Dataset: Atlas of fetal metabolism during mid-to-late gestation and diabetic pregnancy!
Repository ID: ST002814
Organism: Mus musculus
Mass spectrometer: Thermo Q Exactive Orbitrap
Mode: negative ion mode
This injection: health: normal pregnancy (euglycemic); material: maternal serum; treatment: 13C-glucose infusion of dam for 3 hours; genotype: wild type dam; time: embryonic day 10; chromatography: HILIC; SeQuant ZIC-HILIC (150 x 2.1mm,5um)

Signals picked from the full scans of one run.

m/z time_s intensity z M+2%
335.094 448 2.5e5 - -
136.050 448 1.9e5 - -
83.012 448 1.4e5 - -
112.050 448 1.3e5 - -
73.028 448 1.2e5 - -
117.036 448 1.2e5 - -
228.080 448 1.1e5 - -
99.007 448 9.5e4 - -
151.051 448 9.3e4 - -
299.097 448 8.3e4 - -
286.977 448 7.9e4 - -
248.071 448 7.5e4 - -
189.075 448 7.3e4 - -
246.097 448 7.0e4 - -
145.071 448 7.0e4 - -
308.072 448 6.9e4 - -
294.028 448 6.7e4 - -
396.016 448 5.0e4 - -
547.166 451 4.2e5 - -
270.076 451 4.2e5 - -
372.128 451 3.4e5 - -
123.986 451 2.9e5 - -
145.013 451 2.8e5 - -
124.012 451 2.7e5 - -
242.051 451 2.6e5 - -
376.134 451 2.1e5 - -
379.144 451 2.1e5 - -
471.068 451 1.7e5 - -
173.044 451 1.3e5 - -
555.193 451 1.1e5 - -
368.147 451 1.1e5 - -
493.121 451 1.0e5 - -
546.169 451 9.8e4 - -
272.999 451 9.8e4 - -
89.044 451 9.5e4 - -
312.086 451 9.2e4 - -
337.134 451 7.3e4 - -
328.045 451 6.9e4 - -
494.124 451 6.9e4 - -
559.206 451 6.8e4 - -
